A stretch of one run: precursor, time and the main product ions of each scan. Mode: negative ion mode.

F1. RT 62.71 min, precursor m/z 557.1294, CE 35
    539.3697: 2
    513.1795: 100
    471.3042: 4
    349.2638: 2

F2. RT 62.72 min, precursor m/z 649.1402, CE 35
    631.2644: 13
    630.1318: 3
    627.3295: 4
    617.3730: 6
    616.3870: 13
    610.6837: 2
    605.2385: 100
    602.9957: 3
    581.3784: 3
    577.5129: 2
    524.2773: 2
    523.3057: 3
    505.3509: 2
    504.6127: 2
    469.2385: 2

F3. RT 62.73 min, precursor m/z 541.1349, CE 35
    525.7042: 3
    523.2986: 6
    522.5915: 14
    509.4757: 8
    505.5710: 6
    504.8405: 3
    497.2469: 100
    495.2907: 21
    482.2962: 4
    480.7981: 5
    465.5239: 9
    443.1924: 3
    439.0528: 3
    431.2430: 3
    344.1420: 6
    325.2706: 9
    297.1939: 6
    288.8594: 4

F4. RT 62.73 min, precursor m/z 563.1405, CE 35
    545.2760: 3
    443.2365: 4
    431.1908: 19
    311.0211: 4
    269.0930: 100

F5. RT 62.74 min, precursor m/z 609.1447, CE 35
    591.4018: 100
    590.7493: 53
    567.5182: 95
    565.3257: 35
    563.1849: 41
    547.1671: 37
    546.4106: 33
    545.0637: 22
    540.4834: 22
    535.2001: 24
    529.1872: 23
    513.5525: 67
    503.6921: 28
    471.3137: 29
    461.1770: 30
    270.3087: 74
    262.9816: 24
    223.2519: 23

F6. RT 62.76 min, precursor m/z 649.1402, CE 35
    631.3148: 9
    626.7952: 2
    617.4169: 4
    616.4814: 15
    605.2564: 100
    603.1037: 5
    587.2477: 2
    586.3314: 5
    573.4164: 4
    563.4418: 3
    555.4456: 2
    523.6612: 2

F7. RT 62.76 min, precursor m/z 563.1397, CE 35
    545.3567: 2
    443.3059: 3
    431.1856: 24
    311.2103: 6
    269.0653: 100

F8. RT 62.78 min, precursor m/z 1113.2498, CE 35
    1096.8348: 11
    1096.1635: 13
    1095.2578: 42
    1081.1069: 13
    1070.2574: 26
    1069.5085: 51
    1052.2207: 3
    1051.2633: 13
    1026.7915: 3
    1026.1525: 100
    1025.2083: 18
    893.1328: 6
    862.6656: 9
    861.9425: 5
    823.6195: 3
    775.2949: 12
    658.4946: 5
    512.4161: 3

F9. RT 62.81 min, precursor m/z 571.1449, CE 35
    553.2307: 7
    543.3405: 2
    539.1440: 100
    537.6926: 3
    527.0641: 28
    525.5949: 11
    495.1901: 18
    471.1714: 91
    467.2299: 2
    453.1381: 10
    427.2538: 11
    404.4432: 3
    403.1525: 3
    375.3361: 4
    333.6536: 4
    307.0489: 7
    289.2388: 3
    186.8197: 4

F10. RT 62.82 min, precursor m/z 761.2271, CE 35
    743.3253: 74
    742.5254: 45
    729.2620: 22
    717.4548: 100
    716.3547: 25
    714.9732: 53
    707.8226: 26
    660.4028: 31
    632.3484: 32
    613.4390: 23
    559.2496: 58
    551.7219: 37
    548.4796: 48
    484.2139: 55
    483.4789: 26
    473.2267: 30
    456.3215: 21
    307.1758: 74

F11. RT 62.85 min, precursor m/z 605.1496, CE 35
    587.3967: 3
    586.4188: 3
    563.3354: 69
    561.4236: 4
    560.4646: 4
    545.2175: 37
    473.2735: 35
    455.1695: 4
    311.1095: 5
    269.0646: 100

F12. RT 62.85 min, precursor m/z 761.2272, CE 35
    743.2335: 50
    733.2750: 36
    729.3889: 54
    719.2234: 22
    717.2078: 100
    716.1454: 30
    643.5706: 20
    639.0802: 23
    632.9423: 19
    630.1786: 25
    587.5449: 36
    585.0714: 27
    536.5633: 33
    507.4503: 18
    484.1302: 39
    483.2682: 32
    456.1749: 25
    399.1409: 24

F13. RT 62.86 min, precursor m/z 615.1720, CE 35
    597.3977: 7
    571.2508: 36
    555.3975: 5
    553.2616: 18
    513.2231: 27
    509.3605: 22
    471.1952: 96
    469.3079: 100
    467.1879: 6
    465.2180: 6
    451.1509: 23
    427.3474: 22
    425.1270: 16
    389.3262: 6
    349.3027: 9
    325.2044: 7
    307.0637: 15
    271.1343: 7

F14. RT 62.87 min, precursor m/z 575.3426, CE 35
    557.2737: 100
    547.4544: 13
    543.6127: 15
    540.4902: 5
    537.0611: 8
    531.4858: 41
    529.7930: 10
    517.2880: 5
    503.3638: 15
    495.2283: 6
    478.7581: 5
    475.2120: 10
    439.3274: 5
    423.1121: 13
    403.1724: 9
    392.9493: 6
    292.3408: 23
    273.0484: 7

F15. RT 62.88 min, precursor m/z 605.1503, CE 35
    587.3848: 3
    586.5955: 2
    563.3381: 81
    561.4449: 3
    560.7617: 4
    545.1965: 35
    473.2274: 27
    455.0966: 3
    443.2393: 4
    431.2207: 2
    311.1668: 4
    269.0740: 100

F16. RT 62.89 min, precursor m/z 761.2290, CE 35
    743.4378: 100
    742.4767: 22
    738.6553: 37
    729.1755: 44
    717.2564: 43
    715.0215: 66
    706.9225: 28
    675.0244: 37
    665.2307: 18
    645.2679: 44
    637.3680: 24
    605.2759: 38
    599.2310: 20
    484.3425: 56
    483.4719: 46
    421.2478: 21
    307.2524: 31
    269.0323: 38

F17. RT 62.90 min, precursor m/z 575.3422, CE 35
    557.3335: 100
    543.3121: 17
    539.2401: 24
    537.2093: 14
    532.0681: 9
    531.3434: 84
    529.4548: 41
    515.4418: 22
    503.2996: 11
    485.7383: 10
    410.2836: 10
    399.4271: 13
    372.9639: 21
    367.2935: 14
    317.2335: 14
    277.2490: 10
    271.2582: 9
    219.0718: 11

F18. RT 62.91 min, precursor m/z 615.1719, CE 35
    597.3754: 15
    571.1877: 36
    553.3773: 24
    552.4077: 5
    543.0814: 4
    513.2032: 24
    509.2213: 12
    471.1268: 88
    469.1829: 100
    466.1415: 4
    451.2316: 28
    427.3167: 43
    425.3146: 5
    409.1924: 5
    407.2968: 6
    349.3996: 14
    325.1456: 14
    307.1500: 16

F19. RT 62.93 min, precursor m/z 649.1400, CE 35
    632.6475: 8
    631.4651: 5
    628.1440: 20
    619.0128: 9
    617.3315: 10
    606.3217: 100
    605.3445: 32
    604.3033: 15
    599.4670: 9
    587.5665: 5
    578.2645: 7
    574.4749: 15
    569.1261: 4
    565.9619: 8
    544.5001: 5
    526.3854: 6
    525.1536: 8
    355.1946: 6

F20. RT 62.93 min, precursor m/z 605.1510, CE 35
    587.2121: 6
    586.3120: 4
    563.2648: 69
    561.3621: 2
    545.3295: 28
    473.2881: 29
    455.3882: 4
    443.2347: 5
    311.1613: 4
    269.0924: 100

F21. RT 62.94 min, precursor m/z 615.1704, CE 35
    597.4688: 12
    585.3192: 6
    571.2372: 35
    570.0179: 7
    553.5274: 20
    545.8333: 8
    513.2241: 20
    509.4668: 9
    471.3228: 100
    469.2760: 94
    453.2548: 5
    451.2974: 7
    427.3008: 42
    425.1914: 23
    349.2673: 8
    341.2374: 5
    312.8912: 6
    307.1721: 17

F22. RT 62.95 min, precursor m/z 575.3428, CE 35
    557.4909: 19
    555.4907: 13
    543.3559: 13
    531.2471: 100
    529.2202: 61
    527.3840: 39
    513.1690: 25
    499.0441: 10
    488.7054: 11
    485.1349: 13
    479.3903: 21
    443.4307: 14
    409.2825: 12
    391.3303: 10
    345.3179: 15
    343.3549: 40
    340.8565: 15
    299.2427: 16

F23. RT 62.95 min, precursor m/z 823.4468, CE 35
    805.5613: 13
    780.8433: 3
    779.5297: 28
    761.5253: 48
    758.3405: 3
    743.6597: 7
    738.3547: 4
    705.5013: 2
    689.4705: 4
    648.5531: 2
    647.6108: 100
    629.4622: 21
    624.5380: 2
    539.5752: 3
    485.3671: 7
    467.5126: 3
    449.4971: 5
    372.4273: 3

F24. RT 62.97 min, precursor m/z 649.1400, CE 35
    632.3936: 30
    631.3353: 24
    628.4705: 20
    617.2875: 25
    612.2833: 5
    606.4116: 100
    605.5351: 40
    604.2549: 11
    587.5221: 11
    578.2786: 17
    574.4045: 12
    533.5363: 6
    525.4298: 7
    524.0335: 6
    500.5422: 8
    477.2772: 6
    422.5161: 5
    269.2850: 5

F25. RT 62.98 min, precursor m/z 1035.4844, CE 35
    1017.2402: 52
    999.6243: 15
    991.4370: 4
    981.5571: 11
    973.5243: 46
    967.5933: 4
    955.5586: 5
    905.6392: 6
    723.7007: 6
    715.7285: 7
    714.9297: 10
    705.5934: 4
    697.7671: 5
    387.0013: 7
    384.1884: 4
    377.2374: 8
    309.1444: 100
    308.1078: 6

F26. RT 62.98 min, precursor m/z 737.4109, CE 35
    701.3708: 8
    696.0963: 2
    693.4787: 100
    691.3080: 6
    683.6030: 3
    661.3776: 5
    653.1524: 3
    635.1240: 5
    591.2143: 2
    588.8627: 4
    550.9621: 3
    415.2510: 3

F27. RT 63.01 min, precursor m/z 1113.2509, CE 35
    1094.8903: 2
    1080.7385: 6
    1069.1049: 62
    1028.8459: 3
    1027.2897: 9
    1025.1263: 100
    1007.2634: 2
    983.3374: 13
    861.5604: 3
    657.3285: 20

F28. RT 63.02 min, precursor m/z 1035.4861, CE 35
    1017.4561: 61
    999.6111: 13
    988.7484: 4
    985.0028: 17
    981.6472: 10
    973.4541: 60
    955.4949: 25
    913.7249: 7
    901.6560: 4
    735.3326: 10
    724.1411: 7
    704.7387: 7
    698.2079: 4
    557.2443: 4
    509.4500: 4
    377.3697: 5
    309.1389: 100
    291.1132: 9

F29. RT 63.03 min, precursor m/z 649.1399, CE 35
    632.5604: 12
    631.2260: 7
    629.2302: 6
    628.3368: 19
    625.0252: 22
    618.3379: 11
    617.4156: 28
    606.3750: 100
    605.6768: 44
    603.2897: 9
    599.2591: 8
    564.0953: 6
    562.4880: 6
    525.5941: 6
    497.2983: 7
    477.4194: 9
    454.9852: 6
    323.1665: 7

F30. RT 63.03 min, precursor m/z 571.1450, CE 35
    553.1296: 22
    539.2890: 21
    527.2067: 100
    524.4045: 7
    512.2021: 6
    511.2973: 5
    509.4267: 11
    496.9971: 7
    495.1580: 5
    485.4508: 6
    471.1036: 13
    468.9097: 6
    455.1883: 5
    453.1135: 5
    409.0928: 10
    402.0041: 5
    307.1575: 6
    190.9193: 7

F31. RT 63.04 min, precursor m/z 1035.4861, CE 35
    1021.0872: 7
    1018.6902: 19
    1018.0039: 47
    1017.1014: 17
    992.5702: 9
    990.6359: 10
    974.5754: 100
    973.3060: 23
    920.2719: 8
    905.5233: 9
    832.3019: 8
    802.1741: 10
    742.5073: 11
    614.5797: 7
    377.3124: 13
    310.3601: 19
    308.9991: 51
    308.2906: 11

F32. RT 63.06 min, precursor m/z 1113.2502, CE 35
    1094.7219: 9
    1080.1951: 2
    1075.7310: 3
    1069.0927: 12
    1051.1945: 7
    1027.2534: 3
    1025.2269: 100
    1011.4778: 3
    983.4312: 3
    657.2562: 13
    649.2892: 3
    639.2015: 4

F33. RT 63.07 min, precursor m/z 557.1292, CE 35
    540.2387: 2
    514.1148: 100
    472.4741: 3

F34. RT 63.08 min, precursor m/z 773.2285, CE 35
    755.6578: 100
    750.9892: 64
    740.3895: 57
    737.1100: 34
    729.3491: 85
    728.6833: 62
    685.3406: 36
    672.8134: 31
    670.1274: 33
    634.4833: 37
    606.1494: 44
    599.5919: 23
    587.2023: 32
    583.6130: 43
    563.5887: 42
    545.0339: 41
    408.9586: 39
    243.1968: 47

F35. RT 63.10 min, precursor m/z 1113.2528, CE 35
    1080.4905: 3
    1069.1310: 44
    1048.7469: 17
    1026.6816: 7
    1025.2577: 100
    1017.3580: 3
    983.3599: 10
    962.9835: 3
    886.8328: 3
    807.1460: 8
    657.1880: 20
    613.0220: 3

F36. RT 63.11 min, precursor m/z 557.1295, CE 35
    539.1848: 2
    514.2010: 100
    513.3060: 12
    472.2537: 4
    469.3901: 3

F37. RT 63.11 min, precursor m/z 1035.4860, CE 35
    1031.4218: 12
    1022.5826: 17
    1018.3173: 100
    1000.8201: 11
    999.5673: 27
    981.1477: 10
    974.5439: 55
    973.5326: 27
    960.1787: 14
    955.5929: 11
    906.5670: 20
    905.4680: 11
    759.1301: 11
    713.2195: 11
    545.5295: 17
    310.2777: 14
    309.1899: 93
    308.2126: 11

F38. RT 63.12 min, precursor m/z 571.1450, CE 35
    553.2959: 10
    543.3477: 3
    539.0234: 5
    527.2493: 100
    524.8629: 8
    509.4559: 3
    499.1548: 3
    485.3054: 3
    480.8229: 3
    471.0087: 2
    455.3431: 3
    404.9912: 3
    403.1829: 2
    379.0860: 3

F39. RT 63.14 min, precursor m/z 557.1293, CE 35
    514.2998: 100
    513.4570: 14
    509.5602: 2
    485.4153: 2
    472.2060: 6
    350.2007: 3
    349.0755: 2

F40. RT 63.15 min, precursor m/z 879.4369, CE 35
    837.0137: 6
    835.7736: 100
    835.1382: 77
    833.5996: 7
    793.1528: 5
    743.3519: 5
    711.3493: 8
    690.1232: 8
    679.4725: 7
    673.3640: 9
    658.4614: 17
    656.5427: 14
    647.6255: 6
    641.3800: 7
    631.3366: 8
    546.5322: 13
    451.4525: 9
    289.3620: 10

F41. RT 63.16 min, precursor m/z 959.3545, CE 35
    939.2180: 8
    937.2226: 26
    921.5999: 6
    915.2446: 100
    912.7427: 10
    905.7503: 6
    883.6027: 3
    874.5493: 8
    824.5051: 3
    823.3148: 3
    818.6325: 5
    805.5377: 7
    695.5135: 3
    628.1791: 4
    587.3000: 5
    563.3073: 27
    513.2269: 10
    431.4402: 4

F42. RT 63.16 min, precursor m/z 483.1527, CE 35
    465.1274: 2
    439.2404: 100
    397.2679: 8

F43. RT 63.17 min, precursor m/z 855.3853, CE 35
    837.4423: 47
    825.3946: 27
    823.5172: 40
    810.9622: 77
    800.7169: 46
    793.4831: 18
    792.5906: 70
    770.9921: 100
    767.9208: 29
    759.6285: 37
    720.0922: 35
    566.5242: 32
    563.3470: 54
    545.3539: 91
    517.6323: 22
    471.2299: 22
    469.3283: 37
    415.3685: 27

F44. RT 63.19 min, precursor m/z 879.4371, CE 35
    877.2260: 3
    861.3507: 11
    851.5085: 5
    849.5523: 12
    843.3079: 3
    835.5387: 100
    833.5074: 4
    757.4854: 7
    748.2465: 9
    727.6555: 6
    726.9930: 8
    693.3799: 2
    673.4083: 6
    631.5704: 13
    615.6398: 4
    530.4587: 3
    469.1970: 5
    298.1055: 2

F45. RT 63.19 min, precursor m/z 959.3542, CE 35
    941.7991: 6
    927.7604: 3
    922.5727: 17
    915.4334: 100
    897.5200: 9
    853.3481: 9
    835.3282: 6
    833.4686: 3
    815.0608: 4
    752.6892: 5
    724.4713: 5
    711.6985: 3
    689.2491: 4
    631.1160: 8
    605.4573: 8
    563.4879: 42
    547.3251: 4
    513.2028: 9

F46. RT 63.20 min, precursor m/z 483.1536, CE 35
    439.2667: 100
    397.2488: 6

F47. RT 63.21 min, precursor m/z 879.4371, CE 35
    862.4984: 22
    857.7805: 25
    838.8458: 10
    836.5867: 100
    835.5180: 81
    814.7725: 4
    795.3871: 19
    719.6772: 13
    718.5819: 11
    699.3076: 24
    676.5629: 7
    673.7559: 22
    632.6458: 14
    631.7357: 8
    588.5524: 11
    550.0276: 7
    525.2412: 7
    448.1552: 5

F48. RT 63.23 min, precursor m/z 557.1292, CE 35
    539.3134: 2
    513.1710: 100
    471.2409: 5

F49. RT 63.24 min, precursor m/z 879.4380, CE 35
    862.0023: 15
    856.6733: 4
    837.5346: 3
    835.3370: 100
    833.4527: 3
    793.7648: 11
    773.6655: 3
    771.3742: 4
    751.3149: 3
    722.6888: 2
    705.4403: 2
    673.9647: 20
    631.5352: 17
    545.5202: 3
    527.2866: 3
    511.5411: 4
    478.3517: 4
    312.0750: 3

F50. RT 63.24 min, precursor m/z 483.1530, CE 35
    439.2582: 100
    397.2205: 7

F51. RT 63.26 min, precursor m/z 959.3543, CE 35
    941.1638: 10
    926.7457: 6
    915.5099: 100
    904.7830: 7
    882.7917: 6
    860.9608: 3
    828.7564: 8
    688.1850: 4
    672.8937: 2
    621.4250: 4
    605.4979: 3
    588.9276: 7
    587.5323: 6
    564.1427: 4
    563.3057: 13
    502.2594: 2
    413.2301: 3
    269.3324: 9

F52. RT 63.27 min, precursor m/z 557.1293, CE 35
    513.1815: 100
    471.2780: 4

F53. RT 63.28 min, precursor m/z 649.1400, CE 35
    631.2663: 31
    626.3282: 3
    621.0024: 4
    617.3962: 5
    616.4350: 10
    605.4014: 100
    604.7808: 16
    603.4344: 10
    589.2652: 2
    588.2219: 3
    587.1835: 10
    573.3759: 7
    572.2199: 8
    556.8431: 4
    544.2791: 2
    525.5557: 3
    524.3138: 3
    491.0637: 3

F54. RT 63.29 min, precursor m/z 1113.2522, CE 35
    1096.5780: 8
    1081.2206: 3
    1070.0217: 91
    1051.4757: 3
    1049.1971: 6
    1028.2535: 13
    1026.1162: 100
    1025.1294: 11
    998.3494: 4
    991.6569: 10
    883.5944: 4
    795.6060: 7
    735.5410: 20
    695.0093: 4
    674.8577: 5
    658.3016: 16
    657.2557: 21
    507.2688: 5

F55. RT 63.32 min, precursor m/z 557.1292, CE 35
    513.2030: 100
    471.0781: 3
    349.0436: 2

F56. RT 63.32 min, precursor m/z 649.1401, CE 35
    631.2059: 23
    630.3914: 6
    627.1149: 2
    617.3217: 8
    616.3593: 10
    605.2306: 100
    587.4852: 3
    585.5962: 3
    584.9284: 4
    573.4041: 4
    560.4277: 5
    542.4225: 2
    525.4104: 2
    524.3406: 3
    491.1469: 5

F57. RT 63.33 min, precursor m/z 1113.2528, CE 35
    1096.6031: 12
    1095.6418: 5
    1085.2783: 9
    1082.8943: 8
    1081.1104: 12
    1070.2856: 38
    1069.5431: 7
    1068.8508: 4
    1053.6927: 9
    1026.2474: 100
    1024.7810: 11
    1008.2251: 4
    984.8140: 4
    839.4708: 5
    698.8257: 8
    658.3699: 3
    638.6614: 4
    605.5281: 4

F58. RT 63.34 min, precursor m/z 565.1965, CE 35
    341.1921: 100
    340.2287: 2
    313.1488: 2

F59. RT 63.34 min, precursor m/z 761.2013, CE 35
    717.2999: 50
    715.6778: 6
    714.4625: 6
    699.2801: 11
    655.3965: 40
    645.1307: 7
    617.1464: 54
    615.2798: 100
    585.2392: 9
    573.2543: 97
    571.1430: 76
    509.3301: 19
    469.3036: 17
    453.1648: 6
    451.4378: 8
    427.2921: 46
    425.0848: 6
    409.2823: 20

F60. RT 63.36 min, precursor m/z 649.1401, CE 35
    631.2513: 40
    630.6388: 13
    627.8467: 4
    617.3198: 12
    616.0657: 9
    605.2540: 100
    602.8168: 2
    587.7612: 3
    575.2958: 2
    574.5513: 2
    569.4058: 2
    491.1717: 12
    473.4429: 2
    471.1577: 3

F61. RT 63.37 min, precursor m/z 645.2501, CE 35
    613.2209: 100
    601.3056: 3
    569.3550: 52

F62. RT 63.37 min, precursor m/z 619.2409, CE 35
    606.5346: 13
    601.1475: 100
    600.3099: 31
    588.3770: 14
    587.2269: 25
    583.1866: 25
    575.4689: 29
    574.5565: 37
    573.3362: 13
    566.6057: 15
    563.4919: 10
    557.4959: 40
    545.3417: 10
    469.1849: 18
    423.2025: 17
    411.1818: 12
    344.1370: 10
    293.0413: 9

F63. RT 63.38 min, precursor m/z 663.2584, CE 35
    645.4971: 4
    631.3189: 86
    619.3528: 7
    617.2830: 5
    601.4751: 3
    598.5916: 3
    587.3896: 100
    586.3143: 3
    569.5450: 3
    559.4280: 6
    539.3099: 10
    433.4819: 2
    361.3153: 2
    339.2677: 2
    317.2051: 5
    263.0667: 4
    260.9567: 4
    245.1354: 4

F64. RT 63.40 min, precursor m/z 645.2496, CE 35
    627.2280: 2
    613.2873: 100
    612.2334: 3
    601.1247: 3
    569.2930: 68
    527.1129: 3

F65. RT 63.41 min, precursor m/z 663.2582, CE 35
    645.4347: 12
    631.3674: 68
    627.4329: 2
    619.3254: 7
    587.3793: 100
    575.2928: 3
    569.4783: 3
    539.2018: 3
    317.0394: 6
    303.1748: 2
    263.1569: 4
    261.1345: 3
    245.2021: 3

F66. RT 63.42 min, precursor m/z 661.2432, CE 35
    643.2518: 17
    629.3369: 70
    617.3381: 61
    615.3172: 10
    601.3432: 8
    599.4610: 7
    596.4634: 7
    587.2664: 14
    585.2721: 100
    583.4805: 8
    567.3915: 11
    563.1390: 8
    541.4191: 9
    427.2581: 7
    357.3226: 45
    315.1900: 16
    303.1855: 86
    259.2385: 65

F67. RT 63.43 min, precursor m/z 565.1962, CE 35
    521.3719: 2
    469.3876: 3
    341.1523: 100
    313.2186: 2
    271.1284: 3

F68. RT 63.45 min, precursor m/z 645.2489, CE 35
    613.2857: 100
    601.4044: 3
    569.3123: 64

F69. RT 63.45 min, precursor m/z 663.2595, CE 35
    645.2000: 9
    631.2700: 76
    619.3980: 8
    617.2974: 2
    613.2586: 2
    587.3653: 100
    586.1121: 2
    569.2752: 5
    564.3726: 2
    559.1996: 2
    539.2023: 3
    317.0845: 3
    306.9941: 3
    263.1659: 5
    261.1237: 3
    260.3210: 2
    245.1712: 7

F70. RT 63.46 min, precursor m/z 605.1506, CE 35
    587.3519: 12
    586.4702: 3
    569.1938: 3
    563.3340: 55
    561.4446: 2
    545.2857: 41
    473.2555: 28
    455.2418: 2
    443.2163: 6
    311.1859: 6
    269.0511: 100

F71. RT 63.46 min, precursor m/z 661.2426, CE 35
    643.3130: 28
    629.3731: 62
    617.3616: 69
    615.1391: 17
    611.5151: 10
    601.4479: 8
    599.3594: 9
    587.3256: 8
    585.3000: 94
    567.0091: 6
    563.3676: 8
    541.5947: 18
    498.2902: 8
    357.2438: 33
    314.9839: 16
    303.1326: 100
    259.1557: 48
    244.2257: 6

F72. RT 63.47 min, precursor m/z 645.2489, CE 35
    614.3089: 100
    613.3970: 27
    570.3397: 70
    569.3447: 16
    528.1931: 3

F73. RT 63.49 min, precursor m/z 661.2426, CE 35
    643.3463: 20
    629.3857: 46
    628.7653: 13
    617.3431: 63
    615.3182: 10
    611.2573: 7
    599.3708: 5
    585.2858: 100
    567.3558: 4
    565.2115: 5
    555.3790: 10
    541.3224: 8
    357.2282: 21
    356.3825: 7
    315.2270: 13
    303.1439: 97
    259.1771: 38
    215.0380: 5

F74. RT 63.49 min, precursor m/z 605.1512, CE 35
    587.4306: 10
    586.2060: 3
    569.4581: 4
    563.2762: 76
    561.2426: 4
    545.2164: 36
    473.2576: 33
    443.2232: 8
    311.1117: 5
    269.8310: 2
    269.0464: 100

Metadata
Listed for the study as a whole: Petroselinum crispum, blank sample
Acquired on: LTQ-FT (Thermo Fisher Scientific)
Sample: tissue: shoot; organism: Petroselinum crispum; treatment: cultivation shelf grown, 15N labeled; cultivar: Paramount
Data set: LC-MS analysis of parsley
